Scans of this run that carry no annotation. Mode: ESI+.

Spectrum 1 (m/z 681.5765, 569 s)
ion at 681.5704, 31
ion at 438.3458, 28
ion at 437.3430, 50
ion at 283.1375, 90
ion at 282.1346, 349
ion at 266.1243, 32
ion at 265.1261, 95
ion at 264.1233, 999
ion at 237.1253, 30
ion at 236.1331, 116
ion at 220.0931, 32
ion at 218.1190, 64
ion at 192.1377, 322
ion at 190.1232, 104
ion at 189.1677, 31
ion at 181.1267, 26
ion at 164.1175, 29
ion at 145.1037, 29

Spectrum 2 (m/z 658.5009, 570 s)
ion at 658.5016, 999
ion at 656.4976, 25
ion at 595.4731, 15
ion at 547.3784, 96
ion at 546.3751, 288
ion at 435.2549, 25
ion at 434.2487, 118
ion at 416.2372, 15
ion at 322.1234, 27
ion at 304.1202, 16
ion at 264.1248, 13
ion at 228.0941, 13
ion at 227.0939, 16
ion at 225.0755, 16
ion at 181.1230, 17
ion at 149.1348, 13
ion at 147.1138, 12
ion at 135.0786, 11

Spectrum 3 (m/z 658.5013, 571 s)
ion at 658.5000, 999
ion at 656.4874, 566
ion at 655.4636, 94
ion at 546.3775, 284
ion at 544.3589, 219
ion at 434.2636, 91
ion at 432.2223, 162
ion at 423.3638, 102
ion at 395.3751, 75
ion at 236.1682, 87
ion at 215.1821, 108
ion at 195.0634, 78
ion at 179.0692, 84
ion at 177.0900, 126
ion at 151.0796, 79
ion at 137.1304, 75
ion at 109.1017, 77
ion at 107.0864, 80

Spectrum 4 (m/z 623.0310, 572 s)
ion at 623.0340, 891
ion at 620.4847, 87
ion at 558.0165, 382
ion at 541.0086, 195
ion at 540.0066, 999
ion at 478.9830, 76
ion at 477.9873, 377
ion at 475.9916, 267
ion at 457.9834, 59
ion at 455.9858, 170
ion at 415.9749, 103
ion at 413.9781, 187
ion at 393.9687, 240
ion at 351.9637, 98
ion at 331.9530, 122
ion at 291.9354, 70
ion at 290.9255, 61
ion at 289.9474, 135

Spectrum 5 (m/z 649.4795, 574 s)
ion at 649.4799, 999
ion at 647.4494, 45
ion at 646.5140, 26
ion at 607.3897, 20
ion at 551.3301, 42
ion at 496.2673, 29
ion at 495.2653, 92
ion at 469.3604, 92
ion at 468.3563, 244
ion at 439.2079, 24
ion at 383.1339, 17
ion at 355.2296, 16
ion at 285.1463, 20
ion at 244.1003, 18
ion at 243.1044, 20
ion at 204.1134, 116
ion at 175.1435, 16
ion at 165.0927, 21

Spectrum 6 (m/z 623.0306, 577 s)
ion at 623.0337, 738
ion at 558.0184, 196
ion at 541.0090, 121
ion at 540.0059, 999
ion at 477.9885, 387
ion at 475.9905, 199
ion at 457.9896, 68
ion at 455.9822, 184
ion at 415.9741, 115
ion at 413.9717, 126
ion at 393.9709, 221
ion at 353.9575, 67
ion at 352.9453, 68
ion at 351.9644, 78
ion at 331.9562, 149
ion at 329.9612, 48
ion at 308.9334, 51
ion at 264.2692, 53

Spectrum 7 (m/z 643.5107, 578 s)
ion at 498.3836, 26
ion at 497.3829, 86
ion at 409.2916, 26
ion at 353.2665, 52
ion at 339.2370, 32
ion at 338.2394, 110
ion at 337.2348, 341
ion at 265.1822, 42
ion at 209.1516, 55
ion at 207.1748, 25
ion at 194.1186, 54
ion at 193.1197, 515
ion at 191.1049, 46
ion at 181.1250, 22
ion at 178.0905, 75
ion at 177.0891, 999
ion at 147.1195, 18
ion at 125.0605, 30

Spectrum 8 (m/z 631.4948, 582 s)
ion at 588.4374, 25
ion at 587.4407, 159
ion at 586.4371, 386
ion at 586.3699, 17
ion at 532.3854, 42
ion at 531.3772, 217
ion at 530.3727, 790
ion at 476.3194, 37
ion at 475.3124, 255
ion at 474.3127, 999
ion at 420.2590, 35
ion at 419.2523, 84
ion at 418.2501, 273
ion at 362.1871, 40
ion at 342.2183, 22
ion at 324.2025, 26
ion at 213.1613, 19
ion at 145.1043, 17

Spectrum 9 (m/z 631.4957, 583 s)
ion at 588.4755, 40
ion at 588.4450, 38
ion at 587.4472, 145
ion at 586.4378, 408
ion at 532.3768, 34
ion at 531.3798, 154
ion at 530.3772, 621
ion at 477.3280, 21
ion at 476.3140, 28
ion at 475.3161, 318
ion at 474.3133, 999
ion at 460.3293, 80
ion at 459.3252, 283
ion at 419.2529, 46
ion at 418.2556, 176
ion at 362.1845, 63
ion at 193.0939, 25
ion at 186.1359, 21

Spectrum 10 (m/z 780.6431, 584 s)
ion at 778.5515, 134
ion at 777.5446, 143
ion at 736.5824, 121
ion at 735.5883, 170
ion at 719.5206, 169
ion at 651.5352, 97
ion at 623.4631, 86
ion at 522.3973, 146
ion at 521.3950, 353
ion at 424.3632, 100
ion at 409.2718, 259
ion at 392.2607, 348
ion at 391.2611, 999
ion at 297.1458, 125
ion at 279.1341, 142
ion at 277.1813, 205
ion at 259.1650, 71
ion at 233.1294, 122

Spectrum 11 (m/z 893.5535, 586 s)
ion at 893.5408, 98
ion at 616.2604, 103
ion at 615.2604, 154
ion at 583.2396, 57
ion at 571.2460, 26
ion at 541.2565, 57
ion at 540.2435, 347
ion at 539.2393, 999
ion at 521.2180, 33
ion at 436.2348, 37
ion at 390.2320, 34
ion at 380.1700, 159
ion at 378.1646, 32
ion at 363.1572, 33
ion at 362.1589, 141
ion at 360.1418, 49
ion at 344.1516, 53
ion at 290.1722, 32

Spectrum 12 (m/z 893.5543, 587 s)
ion at 893.5421, 112
ion at 616.2538, 62
ion at 615.2596, 109
ion at 614.2479, 21
ion at 583.2281, 45
ion at 570.2605, 19
ion at 541.2439, 79
ion at 540.2451, 336
ion at 539.2413, 999
ion at 538.2326, 17
ion at 436.2329, 38
ion at 380.1690, 132
ion at 363.1656, 17
ion at 362.1568, 86
ion at 360.1418, 22
ion at 352.1704, 19
ion at 334.1614, 15
ion at 316.1478, 17

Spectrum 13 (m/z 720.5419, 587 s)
ion at 720.5399, 999
ion at 610.4200, 75
ion at 609.4357, 107
ion at 608.4176, 781
ion at 550.4549, 82
ion at 548.3917, 197
ion at 497.2843, 116
ion at 496.2930, 445
ion at 454.2823, 80
ion at 438.2617, 93
ion at 436.2676, 285
ion at 390.2608, 181
ion at 373.2600, 91
ion at 324.1478, 170
ion at 280.1655, 125
ion at 278.1361, 395
ion at 261.1266, 75
ion at 214.1165, 86

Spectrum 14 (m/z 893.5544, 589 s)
ion at 893.5526, 129
ion at 617.2559, 21
ion at 616.2582, 70
ion at 615.2559, 195
ion at 614.2465, 24
ion at 583.2320, 41
ion at 542.2404, 13
ion at 541.2500, 55
ion at 540.2435, 336
ion at 539.2407, 999
ion at 538.2349, 18
ion at 436.2331, 33
ion at 380.1678, 76
ion at 363.1599, 16
ion at 362.1595, 101
ion at 360.1458, 20
ion at 344.1414, 12
ion at 334.1626, 15

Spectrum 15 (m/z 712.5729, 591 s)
ion at 453.3534, 45
ion at 425.2656, 43
ion at 419.3286, 46
ion at 417.3167, 48
ion at 313.1251, 111
ion at 295.1221, 165
ion at 257.0687, 139
ion at 240.0599, 332
ion at 239.0561, 999
ion at 221.0464, 121
ion at 211.0605, 50
ion at 201.1626, 55
ion at 195.0630, 98
ion at 193.0459, 48
ion at 177.0573, 65
ion at 149.0624, 230
ion at 125.0236, 55
ion at 112.0782, 48

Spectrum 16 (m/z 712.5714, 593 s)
ion at 710.5961, 49
ion at 694.5917, 55
ion at 425.2492, 67
ion at 313.1297, 241
ion at 297.1462, 71
ion at 295.1154, 81
ion at 257.0656, 107
ion at 240.0600, 183
ion at 239.0551, 999
ion at 221.0444, 372
ion at 211.0594, 55
ion at 193.0487, 87
ion at 179.0344, 60
ion at 177.0568, 165
ion at 161.1379, 49
ion at 150.0592, 76
ion at 149.0609, 419
ion at 133.1014, 63

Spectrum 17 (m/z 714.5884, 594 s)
ion at 313.1342, 92
ion at 298.1356, 71
ion at 297.1336, 229
ion at 257.0681, 147
ion at 242.0716, 162
ion at 241.0718, 999
ion at 239.0555, 629
ion at 223.0614, 224
ion at 222.0498, 84
ion at 221.0450, 369
ion at 197.0834, 214
ion at 195.0640, 176
ion at 195.0009, 96
ion at 181.1339, 72
ion at 179.0712, 93
ion at 179.0374, 173
ion at 177.0569, 185
ion at 169.0525, 374

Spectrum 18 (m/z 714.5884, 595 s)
ion at 405.3542, 74
ion at 313.1259, 78
ion at 297.1352, 222
ion at 259.0894, 101
ion at 257.0664, 99
ion at 242.0751, 80
ion at 241.0712, 999
ion at 239.0552, 219
ion at 223.0607, 368
ion at 221.0428, 315
ion at 197.0824, 297
ion at 195.0643, 82
ion at 179.0354, 85
ion at 169.0474, 112
ion at 156.1065, 67
ion at 151.0737, 102
ion at 149.0579, 72
ion at 141.0567, 99

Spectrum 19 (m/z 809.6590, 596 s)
ion at 610.4772, 45
ion at 392.2015, 155
ion at 365.3313, 41
ion at 354.1484, 54
ion at 337.1538, 88
ion at 336.1451, 999
ion at 334.1367, 73
ion at 318.1344, 61
ion at 316.1128, 105
ion at 292.1544, 154
ion at 290.1348, 247
ion at 262.1444, 60
ion at 246.1497, 317
ion at 245.1334, 67
ion at 244.1326, 201
ion at 169.0481, 64
ion at 156.1160, 45
ion at 95.0862, 42

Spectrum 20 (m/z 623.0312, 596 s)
ion at 623.0327, 999
ion at 559.0208, 132
ion at 558.0151, 132
ion at 541.0090, 127
ion at 540.0061, 704
ion at 477.9946, 569
ion at 475.9902, 203
ion at 457.9944, 106
ion at 455.9873, 169
ion at 415.9744, 236
ion at 414.9571, 129
ion at 413.9729, 169
ion at 393.9722, 267
ion at 391.9679, 90
ion at 351.9561, 136
ion at 331.9572, 259
ion at 289.9436, 151
ion at 250.9193, 92

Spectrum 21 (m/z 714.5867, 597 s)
ion at 573.4913, 105
ion at 315.1443, 179
ion at 313.1248, 176
ion at 297.1330, 158
ion at 259.0770, 98
ion at 242.0743, 172
ion at 241.0700, 999
ion at 239.0544, 296
ion at 223.0613, 219
ion at 221.0431, 714
ion at 197.0739, 224
ion at 196.0644, 91
ion at 195.0707, 187
ion at 179.0729, 153
ion at 179.0341, 176
ion at 169.0509, 314
ion at 151.0825, 137
ion at 149.1298, 98

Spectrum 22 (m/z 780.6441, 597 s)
ion at 736.5866, 161
ion at 735.5861, 417
ion at 651.5371, 205
ion at 522.3967, 200
ion at 521.3951, 656
ion at 410.2716, 110
ion at 409.2753, 605
ion at 392.2625, 398
ion at 391.2566, 999
ion at 363.2654, 124
ion at 337.1439, 101
ion at 336.1463, 164
ion at 297.1413, 140
ion at 290.1429, 87
ion at 279.1343, 269
ion at 244.1351, 113
ion at 233.1255, 90
ion at 184.0744, 131

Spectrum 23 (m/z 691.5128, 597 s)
ion at 691.5115, 999
ion at 689.4907, 334
ion at 649.4735, 39
ion at 580.3788, 69
ion at 579.3867, 257
ion at 578.3750, 128
ion at 577.3724, 313
ion at 559.3548, 33
ion at 467.2658, 100
ion at 466.2521, 48
ion at 465.2443, 108
ion at 338.2399, 33
ion at 335.1095, 47
ion at 193.1203, 34
ion at 185.1322, 34
ion at 165.1302, 33
ion at 163.1518, 50
ion at 134.0692, 35

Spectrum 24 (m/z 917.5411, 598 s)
ion at 917.5435, 999
ion at 901.5422, 263
ion at 900.5405, 342
ion at 899.5299, 224
ion at 717.3336, 147
ion at 691.3118, 198
ion at 625.2699, 153
ion at 621.2621, 439
ion at 620.2631, 768
ion at 607.2564, 184
ion at 590.2473, 198
ion at 589.2453, 312
ion at 562.2505, 203
ion at 535.2256, 291
ion at 534.2246, 984
ion at 533.2177, 390
ion at 506.2275, 272
ion at 474.2005, 219

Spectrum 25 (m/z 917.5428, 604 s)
ion at 917.5353, 346
ion at 676.2872, 107
ion at 675.3508, 85
ion at 675.2817, 223
ion at 662.2955, 105
ion at 661.2965, 85
ion at 622.2827, 95
ion at 593.2695, 96
ion at 591.2554, 132
ion at 590.2491, 532
ion at 589.2427, 999
ion at 562.2520, 100
ion at 561.2431, 133
ion at 531.2447, 105
ion at 530.2283, 253
ion at 529.2238, 428
ion at 501.2222, 102
ion at 190.9001, 105

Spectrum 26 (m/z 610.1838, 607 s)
ion at 607.4692, 292
ion at 590.4586, 278
ion at 589.4559, 718
ion at 422.3467, 235
ion at 421.3479, 794
ion at 356.0738, 155
ion at 355.0708, 722
ion at 300.0649, 154
ion at 299.2340, 215
ion at 299.0643, 285
ion at 285.0100, 417
ion at 281.0507, 158
ion at 239.0990, 288
ion at 221.0853, 145
ion at 217.1586, 116
ion at 176.1505, 216
ion at 175.1485, 999
ion at 167.0549, 174

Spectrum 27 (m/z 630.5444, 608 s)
ion at 461.3380, 84
ion at 424.3693, 222
ion at 423.3596, 415
ion at 406.3555, 323
ion at 405.3510, 999
ion at 297.2592, 93
ion at 245.1915, 84
ion at 227.1777, 84
ion at 217.1940, 167
ion at 217.1601, 234
ion at 215.1782, 74
ion at 207.1733, 78
ion at 203.1774, 105
ion at 201.1616, 85
ion at 191.1799, 265
ion at 189.1622, 134
ion at 177.1634, 103
ion at 175.1467, 93

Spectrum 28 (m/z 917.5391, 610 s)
ion at 917.5330, 131
ion at 904.5679, 150
ion at 903.5602, 321
ion at 901.5568, 149
ion at 692.3059, 89
ion at 691.3167, 325
ion at 679.3109, 106
ion at 640.2433, 81
ion at 639.2405, 334
ion at 625.2504, 81
ion at 622.2416, 235
ion at 621.2358, 999
ion at 607.2599, 89
ion at 594.2830, 92
ion at 593.2716, 138
ion at 591.2568, 129
ion at 561.2176, 174
ion at 533.2072, 102

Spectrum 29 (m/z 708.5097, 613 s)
ion at 665.4639, 70
ion at 664.4528, 216
ion at 663.4525, 496
ion at 609.4020, 79
ion at 608.3972, 403
ion at 607.3889, 745
ion at 553.3370, 131
ion at 552.3334, 461
ion at 551.3284, 918
ion at 497.2681, 46
ion at 496.2689, 396
ion at 495.2658, 999
ion at 453.3361, 59
ion at 440.2124, 62
ion at 439.2081, 263
ion at 424.3648, 136
ion at 423.3670, 291
ion at 243.1886, 46

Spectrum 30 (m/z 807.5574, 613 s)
ion at 807.5597, 999
ion at 805.5917, 82
ion at 694.5401, 81
ion at 631.5349, 113
ion at 592.5346, 46
ion at 552.3083, 91
ion at 551.3317, 69
ion at 551.3103, 61
ion at 519.3658, 47
ion at 512.2868, 98
ion at 511.2867, 208
ion at 476.3473, 52
ion at 463.3138, 61
ion at 215.1763, 51
ion at 199.0270, 46
ion at 173.1562, 61
ion at 122.0318, 51
ion at 115.1173, 51

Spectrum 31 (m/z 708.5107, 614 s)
ion at 665.4542, 55
ion at 664.4531, 230
ion at 663.4501, 510
ion at 609.3958, 78
ion at 608.3917, 323
ion at 607.3883, 845
ion at 553.3339, 70
ion at 552.3297, 349
ion at 551.3262, 999
ion at 497.2695, 57
ion at 496.2681, 279
ion at 495.2646, 923
ion at 440.2060, 44
ion at 439.2020, 162
ion at 423.3621, 14
ion at 383.1400, 22

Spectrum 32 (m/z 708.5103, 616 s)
ion at 708.5062, 12
ion at 665.4588, 56
ion at 664.4555, 238
ion at 663.4524, 529
ion at 609.3961, 68
ion at 608.3931, 326
ion at 607.3895, 830
ion at 553.3324, 68
ion at 552.3304, 343
ion at 551.3270, 999
ion at 497.2701, 46
ion at 496.2684, 291
ion at 495.2647, 959
ion at 440.2065, 45
ion at 439.2027, 179
ion at 383.1411, 23

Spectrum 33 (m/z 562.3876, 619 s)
ion at 562.3907, 999
ion at 559.3634, 52
ion at 506.3401, 42
ion at 452.2691, 56
ion at 420.3739, 45
ion at 403.2402, 51
ion at 352.1467, 52
ion at 313.2671, 44
ion at 306.2777, 64
ion at 297.0950, 100
ion at 296.0916, 769
ion at 285.0951, 43
ion at 251.1603, 42
ion at 191.1007, 49
ion at 153.0765, 43

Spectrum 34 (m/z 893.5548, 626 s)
ion at 893.5533, 215
ion at 891.6541, 37
ion at 891.5701, 52
ion at 890.5568, 61
ion at 617.2664, 46
ion at 616.2643, 182
ion at 615.2552, 404
ion at 612.2469, 120
ion at 611.2657, 85
ion at 610.2422, 53
ion at 594.2780, 43
ion at 583.2345, 74
ion at 570.2700, 37
ion at 552.2424, 47
ion at 551.2341, 50
ion at 541.2460, 92
ion at 540.2433, 537
ion at 539.2418, 999

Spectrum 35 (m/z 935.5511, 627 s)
ion at 935.5541, 999
ion at 917.5388, 107
ion at 667.2743, 144
ion at 639.2789, 213
ion at 638.2743, 532
ion at 625.2572, 198
ion at 607.2563, 91
ion at 580.2639, 222
ion at 579.2606, 887
ion at 552.2338, 135
ion at 551.2474, 179
ion at 535.2653, 305
ion at 534.2589, 735
ion at 505.2517, 132
ion at 504.2481, 464
ion at 503.2446, 550
ion at 476.2529, 126
ion at 448.2263, 100

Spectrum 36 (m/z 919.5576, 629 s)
ion at 919.5573, 999
ion at 902.5521, 205
ion at 901.5456, 316
ion at 623.2833, 140
ion at 622.2795, 394
ion at 604.2686, 244
ion at 591.2604, 197
ion at 579.2917, 250
ion at 578.2906, 792
ion at 564.2645, 190
ion at 563.2625, 320
ion at 536.2398, 208
ion at 535.2360, 152
ion at 519.2790, 145
ion at 518.2320, 184
ion at 506.2665, 259
ion at 491.2439, 184
ion at 477.2626, 253

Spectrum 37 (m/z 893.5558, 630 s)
ion at 893.5483, 140
ion at 890.5540, 44
ion at 889.5706, 54
ion at 873.5345, 28
ion at 617.2857, 38
ion at 616.2646, 168
ion at 615.2550, 301
ion at 614.2430, 49
ion at 613.2591, 39
ion at 584.2343, 30
ion at 583.2250, 97
ion at 569.2720, 25
ion at 555.2283, 27
ion at 541.2435, 56
ion at 540.2448, 381
ion at 539.2421, 999
ion at 539.0668, 29
ion at 138.0949, 27

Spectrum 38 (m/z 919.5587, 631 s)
ion at 919.5578, 999
ion at 902.5521, 257
ion at 901.5480, 332
ion at 651.2820, 122
ion at 623.2838, 165
ion at 622.2793, 393
ion at 604.2695, 208
ion at 591.2604, 224
ion at 579.2912, 235
ion at 578.2880, 603
ion at 564.2682, 124
ion at 563.2644, 313
ion at 536.2426, 158
ion at 535.2651, 163
ion at 518.2300, 127
ion at 506.2674, 245
ion at 491.2434, 151
ion at 477.2638, 173

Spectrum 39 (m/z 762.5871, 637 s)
ion at 762.5834, 999
ion at 652.4717, 92
ion at 651.4547, 250
ion at 650.4588, 386
ion at 606.4738, 279
ion at 604.4491, 138
ion at 538.3340, 174
ion at 495.3421, 100
ion at 494.3463, 135
ion at 448.3332, 90
ion at 400.2426, 80
ion at 362.1812, 68
ion at 307.1917, 84
ion at 306.1400, 238
ion at 262.1438, 165
ion at 240.1721, 95
ion at 216.1313, 116
ion at 199.1487, 70

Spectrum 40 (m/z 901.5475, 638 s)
ion at 901.5552, 999
ion at 885.5453, 144
ion at 884.5429, 383
ion at 883.5340, 544
ion at 851.5195, 80
ion at 824.5197, 95
ion at 823.5179, 142
ion at 625.2571, 96
ion at 609.2678, 73
ion at 607.2582, 145
ion at 593.2745, 88
ion at 591.2565, 230
ion at 590.2585, 145
ion at 577.2432, 89
ion at 575.2739, 104
ion at 558.2285, 81
ion at 549.2557, 99
ion at 531.2437, 95

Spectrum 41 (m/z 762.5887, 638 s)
ion at 762.5889, 999
ion at 651.4560, 97
ion at 650.4522, 294
ion at 606.4810, 128
ion at 604.4607, 90
ion at 538.3304, 131
ion at 494.3452, 234
ion at 474.3183, 72
ion at 418.2593, 105
ion at 380.2198, 121
ion at 336.2149, 85
ion at 316.1190, 68
ion at 307.1378, 76
ion at 306.1310, 111
ion at 288.1207, 84
ion at 278.1053, 74
ion at 195.0057, 134
ion at 102.1322, 77

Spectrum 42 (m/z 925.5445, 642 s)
ion at 925.5445, 999
ion at 909.5494, 116
ion at 908.5510, 154
ion at 907.5298, 334
ion at 629.2692, 208
ion at 628.2667, 571
ion at 627.2552, 465
ion at 598.2509, 125
ion at 597.2463, 274
ion at 570.2631, 126
ion at 555.2333, 126
ion at 552.2487, 187
ion at 551.2403, 177
ion at 543.2310, 235
ion at 542.2286, 783
ion at 541.2216, 140
ion at 539.2398, 138
ion at 527.2061, 251

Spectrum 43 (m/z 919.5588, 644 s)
ion at 919.5556, 999
ion at 917.5754, 281
ion at 902.5562, 157
ion at 901.5463, 378
ion at 886.5362, 136
ion at 885.5422, 122
ion at 832.5507, 124
ion at 678.2999, 193
ion at 677.2923, 448
ion at 639.2780, 460
ion at 607.2535, 210
ion at 591.2636, 376
ion at 580.2723, 120
ion at 579.2597, 344
ion at 565.2552, 200
ion at 536.2336, 133
ion at 503.2423, 270
ion at 476.2470, 122

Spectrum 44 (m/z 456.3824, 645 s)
ion at 456.3822, 999
ion at 307.1510, 8
ion at 195.1458, 8
ion at 192.1016, 33
ion at 191.0914, 108
ion at 190.0870, 323
ion at 176.1030, 9
ion at 150.0659, 9
ion at 148.0747, 11
ion at 116.1088, 9
ion at 108.0473, 14
ion at 107.0860, 9

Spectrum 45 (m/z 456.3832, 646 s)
ion at 456.3823, 999
ion at 439.4089, 12
ion at 408.4391, 16
ion at 318.7825, 13
ion at 298.2495, 14
ion at 288.9044, 12
ion at 281.2914, 18
ion at 227.2031, 18
ion at 192.1008, 29
ion at 191.0935, 124
ion at 190.0871, 470
ion at 187.0328, 22
ion at 173.1266, 12
ion at 150.1389, 16
ion at 117.0728, 18

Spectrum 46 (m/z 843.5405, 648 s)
ion at 843.5412, 74
ion at 840.6104, 21
ion at 568.8174, 20
ion at 568.2552, 20
ion at 567.2473, 68
ion at 566.2419, 330
ion at 565.2442, 999
ion at 564.2259, 45
ion at 522.2625, 33
ion at 521.2606, 85
ion at 505.2499, 47
ion at 504.2459, 199
ion at 503.2445, 491
ion at 406.3496, 27
ion at 368.1592, 24
ion at 349.2094, 23
ion at 217.1561, 27
ion at 173.0980, 19

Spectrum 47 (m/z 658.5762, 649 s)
ion at 424.3672, 222
ion at 423.3628, 461
ion at 406.3519, 326
ion at 405.3507, 999
ion at 295.2394, 94
ion at 285.2176, 109
ion at 259.1997, 94
ion at 245.1892, 102
ion at 241.1914, 113
ion at 219.1782, 92
ion at 217.1954, 169
ion at 217.1590, 271
ion at 213.1644, 100
ion at 203.1790, 120
ion at 191.1801, 368
ion at 189.1648, 123
ion at 177.1643, 148
ion at 123.1152, 93

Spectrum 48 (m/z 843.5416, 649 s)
ion at 841.6445, 30
ion at 840.6155, 57
ion at 785.5956, 31
ion at 567.2567, 96
ion at 566.2482, 421
ion at 565.2434, 999
ion at 521.2529, 96
ion at 505.2520, 42
ion at 504.2449, 215
ion at 503.4380, 33
ion at 503.2419, 597
ion at 390.2421, 27
ion at 301.2103, 29
ion at 281.1782, 28
ion at 229.1422, 34
ion at 175.1506, 31
ion at 171.0605, 31
ion at 119.0777, 28

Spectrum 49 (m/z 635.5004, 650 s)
ion at 635.5068, 332
ion at 619.4930, 100
ion at 618.4923, 430
ion at 617.4874, 999
ion at 445.3465, 20
ion at 421.3455, 24
ion at 391.2202, 18
ion at 365.2635, 17
ion at 335.1949, 19
ion at 307.1558, 18
ion at 293.1761, 18
ion at 282.2811, 18
ion at 264.2576, 16
ion at 259.2064, 26
ion at 203.1738, 18
ion at 175.1421, 31
ion at 164.1547, 21
ion at 135.9704, 35

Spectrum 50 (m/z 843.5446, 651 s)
ion at 843.5497, 75
ion at 840.6931, 22
ion at 840.6401, 16
ion at 567.2527, 88
ion at 566.2477, 408
ion at 565.2466, 999
ion at 564.2190, 27
ion at 522.2573, 54
ion at 521.2587, 122
ion at 508.4228, 16
ion at 505.2479, 58
ion at 504.2480, 190
ion at 503.2414, 482
ion at 502.2453, 17
ion at 492.2128, 47
ion at 491.2258, 19
ion at 478.2735, 18
ion at 231.1347, 31

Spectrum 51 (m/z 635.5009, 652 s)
ion at 635.5048, 306
ion at 633.5507, 19
ion at 620.4901, 31
ion at 619.4935, 93
ion at 618.4934, 425
ion at 617.6290, 19
ion at 617.4907, 999
ion at 445.3510, 47
ion at 439.3588, 19
ion at 327.1287, 19
ion at 299.2524, 20
ion at 298.2642, 19
ion at 208.0639, 30
ion at 195.1362, 19
ion at 179.1139, 21
ion at 175.1431, 20
ion at 163.1488, 31
ion at 157.0168, 21

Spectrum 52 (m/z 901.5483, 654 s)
ion at 901.5471, 999
ion at 885.5527, 113
ion at 884.5391, 190
ion at 883.5352, 287
ion at 852.5073, 51
ion at 851.5064, 82
ion at 823.5215, 75
ion at 662.3032, 79
ion at 661.3010, 176
ion at 625.2667, 96
ion at 607.2538, 74
ion at 606.2805, 96
ion at 592.2653, 292
ion at 591.2565, 598
ion at 575.2598, 83
ion at 531.2404, 109
ion at 520.2422, 66
ion at 515.2451, 74

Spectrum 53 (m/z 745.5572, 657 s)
ion at 745.5624, 999
ion at 652.5889, 65
ion at 646.5299, 70
ion at 634.4263, 83
ion at 633.4355, 301
ion at 601.5114, 58
ion at 521.2971, 101
ion at 409.1819, 71
ion at 337.2856, 62
ion at 317.1488, 79
ion at 307.2109, 57
ion at 287.0136, 89
ion at 195.0031, 109
ion at 193.0535, 58
ion at 178.0671, 74
ion at 151.0734, 55
ion at 149.0979, 67
ion at 121.1010, 91

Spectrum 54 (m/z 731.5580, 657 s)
ion at 731.5592, 999
ion at 729.5415, 45
ion at 633.4562, 46
ion at 475.3170, 222
ion at 460.3501, 35
ion at 432.3400, 36
ion at 431.3220, 62
ion at 309.2015, 36
ion at 306.2236, 36
ion at 273.2136, 42
ion at 195.0029, 272
ion at 187.1378, 42
ion at 177.1059, 34
ion at 149.1023, 54
ion at 144.1085, 41
ion at 120.0796, 37
ion at 109.1009, 34
ion at 99.0434, 36

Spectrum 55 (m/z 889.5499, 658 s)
ion at 887.5633, 276
ion at 886.5588, 43
ion at 871.5576, 30
ion at 613.2483, 52
ion at 612.2504, 134
ion at 611.2496, 426
ion at 610.2375, 85
ion at 595.2394, 54
ion at 594.2427, 426
ion at 593.2379, 999
ion at 592.2678, 30
ion at 575.2612, 33
ion at 561.2125, 105
ion at 551.2255, 86
ion at 535.2239, 36
ion at 534.2184, 86
ion at 533.2180, 250
ion at 517.2233, 37

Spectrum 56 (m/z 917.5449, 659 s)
ion at 917.5444, 164
ion at 901.5560, 83
ion at 900.5283, 128
ion at 899.5231, 115
ion at 641.2510, 98
ion at 640.2477, 289
ion at 639.2424, 999
ion at 621.2338, 255
ion at 607.2501, 96
ion at 595.2574, 110
ion at 580.2186, 115
ion at 579.2248, 149
ion at 553.2385, 99
ion at 552.2350, 210
ion at 551.2325, 127
ion at 536.2307, 75
ion at 535.2314, 114
ion at 517.2214, 145

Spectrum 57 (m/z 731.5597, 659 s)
ion at 731.5580, 999
ion at 729.5536, 114
ion at 659.4382, 68
ion at 537.4965, 97
ion at 475.3183, 192
ion at 474.3066, 68
ion at 456.3611, 68
ion at 447.3483, 70
ion at 433.3123, 165
ion at 431.3283, 105
ion at 311.2680, 79
ion at 307.2382, 75
ion at 293.2123, 136
ion at 279.1823, 80
ion at 267.1853, 82
ion at 195.0000, 116
ion at 193.1604, 78
ion at 145.1448, 87

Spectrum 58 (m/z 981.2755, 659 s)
ion at 503.1036, 138
ion at 430.0910, 163
ion at 429.0872, 388
ion at 416.0385, 140
ion at 415.0385, 214
ion at 373.0797, 163
ion at 360.0338, 117
ion at 359.0271, 606
ion at 356.0676, 298
ion at 355.0684, 654
ion at 300.0613, 326
ion at 299.0620, 816
ion at 281.0511, 138
ion at 240.0968, 168
ion at 239.0950, 999
ion at 225.0432, 239
ion at 221.0861, 126
ion at 167.0557, 429

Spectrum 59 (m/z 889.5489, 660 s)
ion at 887.5622, 214
ion at 886.5497, 86
ion at 885.5463, 77
ion at 613.2552, 34
ion at 612.2518, 179
ion at 611.2506, 395
ion at 610.2444, 47
ion at 595.2457, 74
ion at 594.2411, 396
ion at 593.2401, 999
ion at 592.2635, 48
ion at 575.2585, 37
ion at 561.2117, 98
ion at 551.2294, 60
ion at 550.2206, 28
ion at 534.2280, 80
ion at 533.2213, 158
ion at 517.2255, 36

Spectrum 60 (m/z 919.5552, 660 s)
ion at 919.5554, 999
ion at 917.5232, 96
ion at 901.5370, 208
ion at 899.5305, 150
ion at 833.5460, 134
ion at 832.5485, 162
ion at 640.2446, 362
ion at 639.2432, 795
ion at 622.2427, 102
ion at 621.2311, 223
ion at 611.2518, 94
ion at 607.2575, 128
ion at 580.2255, 111
ion at 579.2242, 162
ion at 553.2355, 92
ion at 552.2372, 190
ion at 551.2196, 104
ion at 503.2426, 95

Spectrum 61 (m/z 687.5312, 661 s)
ion at 687.5359, 777
ion at 685.5603, 19
ion at 685.5036, 19
ion at 685.4498, 32
ion at 684.5862, 23
ion at 670.5961, 29
ion at 544.4669, 25
ion at 510.4942, 19
ion at 501.3539, 19
ion at 477.3595, 19
ion at 461.3391, 20
ion at 460.3271, 377
ion at 459.3246, 999
ion at 265.2449, 20
ion at 252.2730, 27
ion at 155.1087, 20
ion at 125.0839, 23
ion at 121.1048, 20

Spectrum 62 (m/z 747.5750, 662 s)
ion at 747.5752, 999
ion at 745.6757, 37
ion at 745.5562, 136
ion at 729.5211, 43
ion at 636.1424, 41
ion at 635.4505, 234
ion at 524.3271, 80
ion at 521.3007, 51
ion at 505.3149, 46
ion at 454.3715, 38
ion at 433.3684, 35
ion at 365.1969, 46
ion at 343.0959, 38
ion at 323.2133, 44
ion at 245.1891, 39
ion at 236.2035, 35
ion at 195.0033, 57
ion at 119.0858, 35

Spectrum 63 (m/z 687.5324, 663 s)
ion at 687.5331, 906
ion at 685.4429, 26
ion at 669.5978, 21
ion at 650.6057, 19
ion at 477.3240, 24
ion at 461.3295, 21
ion at 460.3261, 261
ion at 459.3244, 999
ion at 380.3165, 19
ion at 374.2417, 23
ion at 358.0690, 21
ion at 282.2871, 26
ion at 265.2576, 27
ion at 264.1949, 30
ion at 254.2792, 24
ion at 165.0935, 19
ion at 145.0955, 23
ion at 135.1192, 22

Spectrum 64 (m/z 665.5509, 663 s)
ion at 663.5555, 120
ion at 663.4309, 14
ion at 635.2608, 12
ion at 622.0203, 12
ion at 485.4046, 22
ion at 439.3472, 47
ion at 438.3444, 315
ion at 437.3412, 999
ion at 405.3387, 12
ion at 352.3016, 26
ion at 337.2574, 12
ion at 217.1197, 12
ion at 215.1728, 11
ion at 203.0225, 15
ion at 193.1627, 20
ion at 175.1505, 11
ion at 162.1362, 12
ion at 147.1136, 17

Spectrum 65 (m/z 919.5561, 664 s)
ion at 919.5567, 999
ion at 902.5586, 131
ion at 901.5497, 333
ion at 859.5543, 73
ion at 833.5464, 107
ion at 832.5582, 112
ion at 642.2571, 103
ion at 641.2626, 404
ion at 626.2681, 77
ion at 625.2543, 77
ion at 624.2416, 130
ion at 623.2443, 246
ion at 565.2413, 173
ion at 563.2253, 116
ion at 553.2605, 97
ion at 536.2448, 102
ion at 504.2438, 87
ion at 503.2445, 200

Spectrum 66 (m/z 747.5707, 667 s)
ion at 747.5758, 999
ion at 745.5640, 220
ion at 744.5765, 59
ion at 731.5729, 62
ion at 636.4623, 67
ion at 635.4373, 250
ion at 633.4494, 57
ion at 523.3108, 70
ion at 494.3443, 48
ion at 493.3185, 105
ion at 423.3287, 58
ion at 316.2239, 64
ion at 247.1668, 52
ion at 225.1730, 51
ion at 216.1844, 51
ion at 195.0048, 127
ion at 146.0576, 60
ion at 132.0835, 47

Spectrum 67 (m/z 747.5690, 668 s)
ion at 747.5766, 999
ion at 745.5569, 453
ion at 727.5711, 73
ion at 635.4526, 197
ion at 634.4323, 64
ion at 633.4341, 93
ion at 523.3214, 80
ion at 409.1837, 54
ion at 283.2640, 57
ion at 277.2305, 58
ion at 273.2544, 54
ion at 250.1779, 59
ion at 213.1833, 60
ion at 195.0032, 161
ion at 154.0202, 61
ion at 149.1364, 59
ion at 123.0847, 55
ion at 95.0526, 56

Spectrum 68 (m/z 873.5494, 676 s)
ion at 873.5545, 792
ion at 871.5774, 29
ion at 633.2794, 50
ion at 597.2607, 98
ion at 596.2574, 350
ion at 595.2521, 999
ion at 594.2476, 200
ion at 593.2668, 67
ion at 592.2669, 38
ion at 567.2537, 35
ion at 563.2341, 33
ion at 537.2450, 53
ion at 536.2341, 267
ion at 535.2325, 652
ion at 504.2480, 34
ion at 503.2440, 204
ion at 502.2398, 29
ion at 481.3346, 27

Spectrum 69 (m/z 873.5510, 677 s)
ion at 873.5497, 414
ion at 633.2701, 16
ion at 597.2599, 88
ion at 596.2576, 334
ion at 595.2551, 999
ion at 594.2469, 273
ion at 593.2720, 19
ion at 592.2698, 18
ion at 567.2623, 16
ion at 564.2313, 12
ion at 537.2386, 43
ion at 536.2374, 149
ion at 535.2333, 554
ion at 504.2475, 35
ion at 503.2466, 92

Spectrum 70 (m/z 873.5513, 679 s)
ion at 873.5543, 437
ion at 871.5732, 14
ion at 597.2637, 74
ion at 596.2599, 361
ion at 595.2559, 999
ion at 594.2476, 286
ion at 593.2786, 12
ion at 567.2596, 30
ion at 562.2341, 16
ion at 537.2384, 54
ion at 536.2376, 211
ion at 535.2347, 588
ion at 521.2297, 11
ion at 504.2475, 12
ion at 503.2452, 59

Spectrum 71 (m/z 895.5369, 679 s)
ion at 895.5367, 147
ion at 892.5901, 33
ion at 891.5792, 106
ion at 890.5903, 42
ion at 618.2586, 73
ion at 617.2495, 186
ion at 616.2253, 37
ion at 585.2113, 30
ion at 573.2299, 35
ion at 542.2205, 430
ion at 541.2206, 999
ion at 531.1347, 36
ion at 521.2575, 44
ion at 513.2527, 35
ion at 495.2098, 41

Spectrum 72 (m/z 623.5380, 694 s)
ion at 622.0305, 999
ion at 621.4191, 30
ion at 558.0118, 62
ion at 540.0085, 106
ion at 478.9783, 30
ion at 456.9969, 27
ion at 455.9861, 36
ion at 423.3601, 35
ion at 415.9728, 36
ion at 413.9748, 67
ion at 405.3579, 42
ion at 369.2963, 29
ion at 331.9531, 25
ion at 311.2693, 30
ion at 252.2772, 25
ion at 227.1837, 31
ion at 217.1624, 56
ion at 167.0546, 58

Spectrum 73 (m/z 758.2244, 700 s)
ion at 503.1131, 209
ion at 429.0921, 147
ion at 415.0379, 322
ion at 360.0317, 232
ion at 359.0284, 534
ion at 355.0693, 354
ion at 344.9745, 201
ion at 326.9634, 140
ion at 300.0624, 228
ion at 299.0619, 999
ion at 295.1001, 209
ion at 285.0070, 141
ion at 281.0530, 159
ion at 239.0977, 360
ion at 225.0445, 245
ion at 221.0807, 168
ion at 195.0009, 302
ion at 167.0555, 315

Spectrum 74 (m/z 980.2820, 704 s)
ion at 503.1042, 183
ion at 431.0885, 231
ion at 430.0912, 296
ion at 429.0867, 444
ion at 415.0373, 202
ion at 359.0285, 671
ion at 357.0649, 306
ion at 356.0756, 190
ion at 355.0698, 769
ion at 313.1096, 156
ion at 300.0582, 166
ion at 299.0637, 962
ion at 295.1044, 296
ion at 240.0929, 257
ion at 239.0939, 999
ion at 225.0466, 229
ion at 221.0841, 175
ion at 167.0592, 284

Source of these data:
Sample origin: Atta texana
Instrument: maXis
Study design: A laboratory Atta texana fungus garden fed maple leaves was deconstructed into maple leaves, four fungus garden layers (A to D, top to bottom) and three trash locations (top, middle, bottom). Extracts were profiled by LC-MS/MS to map how molecules change as plant material passes through the garden.
Method: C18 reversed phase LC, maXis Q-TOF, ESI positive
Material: ant trash material
Setting: trash location TB
Extract: dichloromethane-methanol (2:1)
Title: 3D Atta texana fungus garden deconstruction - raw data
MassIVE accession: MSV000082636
